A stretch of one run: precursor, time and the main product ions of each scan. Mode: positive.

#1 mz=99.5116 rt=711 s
88.006 (19) 96.012 (11) 97.010 (100)

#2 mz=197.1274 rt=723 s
113.102 (11) 118.942 (9) 133.975 (9) 141.139 (9) 143.973 (19) 151.986 (6) 152.950 (8) 154.931 (8) 163.070 (8) 172.881 (5) 190.910 (7) 197.125 (100)

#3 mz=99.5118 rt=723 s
74.939 (9) 79.000 (9) 88.003 (11) 96.005 (9) 97.009 (100) 98.009 (24)

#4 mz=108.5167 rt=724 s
77.998 (33) 86.990 (35) 87.006 (28) 89.004 (46) 93.959 (32) 97.015 (38) 98.012 (100) 106.012 (89) 107.015 (35)

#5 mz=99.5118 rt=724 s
79.001 (5) 88.005 (26) 89.002 (4) 96.951 (4) 97.010 (100) 98.004 (9)

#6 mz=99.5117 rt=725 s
86.999 (4) 87.009 (7) 88.005 (42) 89.001 (4) 89.980 (4) 90.948 (4) 97.009 (100) 98.005 (11)

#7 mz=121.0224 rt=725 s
77.038 (3) 79.053 (17) 88.004 (7) 98.004 (14) 103.054 (7) 105.070 (100) 106.010 (7) 106.069 (6) 106.927 (5) 107.014 (11) 114.979 (10) 116.972 (8)

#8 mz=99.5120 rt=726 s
78.997 (4) 84.946 (3) 88.004 (21) 92.947 (7) 92.980 (4) 93.002 (3) 97.009 (100) 97.991 (3)

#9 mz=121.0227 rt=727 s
79.051 (6) 83.926 (3) 88.000 (5) 96.992 (5) 97.009 (6) 98.009 (8) 98.990 (5) 100.011 (4) 105.069 (100) 106.073 (4) 107.011 (18) 114.980 (19) 115.005 (4) 116.977 (14)

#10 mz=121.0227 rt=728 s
75.948 (4) 79.000 (11) 91.963 (15) 92.944 (6) 97.009 (10) 105.042 (6) 105.070 (100) 110.911 (6) 114.979 (12) 117.011 (7) 118.021 (8) 118.968 (8)

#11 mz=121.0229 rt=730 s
78.928 (11) 79.052 (8) 96.999 (15) 97.989 (8) 103.054 (17) 105.069 (100) 106.074 (13) 114.961 (13) 115.966 (11) 116.955 (8) 116.983 (6) 117.962 (5)

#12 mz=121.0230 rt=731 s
97.009 (12) 98.008 (7) 103.052 (7) 105.070 (100) 106.077 (8) 107.010 (10) 114.961 (4) 114.979 (13) 115.970 (7)

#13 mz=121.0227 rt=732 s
93.073 (3) 96.947 (10) 97.010 (14) 105.070 (100) 107.011 (8) 112.964 (7)

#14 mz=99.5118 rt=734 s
87.005 (29) 88.002 (47) 90.948 (9) 96.009 (24) 97.010 (100) 97.108 (12)

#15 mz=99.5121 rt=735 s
74.937 (18) 82.031 (18) 88.002 (87) 88.018 (69) 94.936 (12) 96.007 (21) 97.008 (100) 98.001 (50)

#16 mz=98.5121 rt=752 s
79.020 (6) 86.006 (3) 87.004 (88) 88.004 (5) 95.011 (3) 95.932 (4) 96.010 (100) 97.012 (3)

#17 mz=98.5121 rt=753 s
75.902 (4) 78.001 (4) 87.005 (49) 95.012 (12) 95.028 (4) 96.009 (100) 97.009 (12)

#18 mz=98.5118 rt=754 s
77.999 (9) 82.064 (3) 86.008 (3) 87.004 (85) 87.055 (3) 88.022 (4) 95.012 (5) 96.010 (100) 96.995 (3)

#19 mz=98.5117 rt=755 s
86.006 (4) 87.004 (56) 96.009 (100) 97.010 (3)

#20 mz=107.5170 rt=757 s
78.000 (28) 87.004 (53) 95.013 (75) 96.010 (100)

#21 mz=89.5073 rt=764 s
77.999 (3) 87.004 (100)

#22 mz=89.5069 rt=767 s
77.998 (3) 86.006 (6) 87.004 (100) 88.004 (4)

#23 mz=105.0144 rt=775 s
79.052 (100) 103.054 (94)

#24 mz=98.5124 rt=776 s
87.004 (100) 87.090 (9) 90.944 (8) 95.014 (6) 96.009 (73) 96.050 (5) 96.098 (4) 96.118 (4)

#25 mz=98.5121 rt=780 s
77.002 (10) 78.001 (7) 86.007 (8) 86.944 (6) 87.004 (100) 87.099 (4) 88.006 (8) 88.115 (5) 89.931 (7) 90.947 (8) 95.009 (7) 96.008 (98)

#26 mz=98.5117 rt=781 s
87.004 (100) 89.003 (8) 96.010 (90)

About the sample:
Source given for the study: Escherichia coli
Acquired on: maXis 4G
Material: culture supernatant
Medium: tryptic soy broth
Extract: solid-phase extraction, methanol eluate
Data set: AMG Bloom Attack
